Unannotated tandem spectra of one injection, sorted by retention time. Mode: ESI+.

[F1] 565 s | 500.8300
* 500.8278 (100)
* 317.2032 (5)
* 373.7485 (5)
* 288.6943 (4)
* 304.6958 (3)
* 356.2325 (3)
* 486.8364 (3)
* 430.2857 (3)
* 302.6987 (3)
* 474.7609 (2)
* 345.2306 (2)
* 217.1331 (2)
* 476.6752 (2)
* 339.1939 (2)

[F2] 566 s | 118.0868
* 118.0865 (100)
* 96.9959 (5)

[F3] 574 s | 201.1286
* 178.1134 (100)
* 187.1170 (80)
* 169.1124 (12)
* 135.1175 (10)
* 187.0518 (10)
* 147.1138 (10)
* 104.0650 (8)
* 177.0520 (8)
* 181.1221 (8)
* 147.0685 (7)
* 82.0741 (7)
* 175.9380 (6)
* 182.9680 (6)
* 149.1365 (6)

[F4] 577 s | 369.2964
* 369.2981 (100)
* 291.9004 (13)
* 337.2035 (11)
* 349.1586 (11)
* 357.7107 (11)
* 107.0864 (10)
* 157.0885 (10)
* 194.8994 (9)
* 348.9697 (9)
* 349.7236 (9)
* 302.0329 (8)
* 158.9335 (8)
* 217.0608 (8)
* 349.0187 (8)

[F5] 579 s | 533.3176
* 250.1604 (100)
* 251.1591 (25)
* 235.1323 (16)
* 234.1277 (15)
* 533.3196 (8)
* 491.8637 (6)
* 252.1738 (5)
* 251.1322 (5)
* 470.8286 (4)
* 527.2935 (4)
* 340.3580 (4)
* 383.2916 (4)
* 407.8565 (4)
* 388.8256 (4)

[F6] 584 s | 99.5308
* 88.0237 (100)
* 97.0118 (70)
* 90.5251 (49)

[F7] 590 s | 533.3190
* 250.1583 (100)
* 251.1615 (30)
* 470.8010 (15)
* 459.3566 (14)
* 221.1177 (12)
* 161.1343 (11)
* 133.0865 (11)
* 490.7865 (10)
* 220.1016 (10)
* 263.8935 (10)
* 281.1254 (9)
* 235.1333 (9)
* 371.2773 (9)
* 433.9110 (9)

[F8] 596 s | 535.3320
* 252.1751 (100)
* 253.1774 (32)
* 181.0865 (13)
* 196.1126 (13)
* 479.2700 (12)
* 535.3387 (12)
* 448.2799 (8)
* 477.3433 (7)
* 254.1794 (5)
* 183.1043 (5)
* 428.8496 (5)
* 447.2480 (5)
* 494.7760 (4)
* 401.8302 (4)

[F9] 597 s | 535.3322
* 252.1765 (100)
* 253.1782 (24)
* 196.1126 (22)
* 181.0890 (7)
* 447.2767 (5)
* 535.3316 (5)
* 183.1093 (4)
* 197.1147 (4)
* 182.0982 (3)
* 479.7914 (3)
* 391.2240 (3)
* 323.1604 (3)
* 511.5220 (3)
* 334.9408 (2)

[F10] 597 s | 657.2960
* 637.3059 (100)
* 654.3866 (68)
* 638.3059 (54)
* 525.1792 (38)
* 582.2465 (34)
* 581.2447 (27)
* 653.3923 (26)
* 337.0187 (24)
* 486.8076 (21)
* 639.3162 (20)
* 655.3978 (20)
* 523.2280 (18)
* 611.2364 (17)
* 583.2556 (16)

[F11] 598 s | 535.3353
* 252.1757 (100)
* 253.1812 (21)
* 196.1123 (17)
* 182.0953 (13)
* 181.0922 (8)
* 237.1554 (7)
* 515.8148 (6)
* 499.4636 (6)
* 353.9250 (6)
* 169.0994 (6)
* 197.1156 (6)
* 266.1511 (6)
* 252.1253 (5)
* 455.8134 (5)

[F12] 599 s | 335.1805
* 335.1845 (100)
* 261.0687 (30)
* 241.2200 (24)
* 221.0337 (22)
* 203.0170 (20)
* 280.0060 (16)
* 244.0646 (13)
* 183.1727 (12)
* 141.0167 (11)
* 212.9706 (11)
* 316.1539 (10)
* 185.0137 (10)
* 245.1474 (10)
* 254.2475 (10)

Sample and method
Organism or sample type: Citrus sinensis
Instrument: maXis 4G
Study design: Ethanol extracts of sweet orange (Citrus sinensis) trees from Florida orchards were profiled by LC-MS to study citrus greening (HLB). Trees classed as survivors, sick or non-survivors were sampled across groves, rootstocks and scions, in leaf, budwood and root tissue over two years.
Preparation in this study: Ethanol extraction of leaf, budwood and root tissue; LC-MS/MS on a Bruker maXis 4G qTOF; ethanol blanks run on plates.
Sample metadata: genotype: rootstock Swingle; extract: ethanol; setting: orchard grove; disease rating: 1; strain: Hamlin scion; material: Budwood
Project: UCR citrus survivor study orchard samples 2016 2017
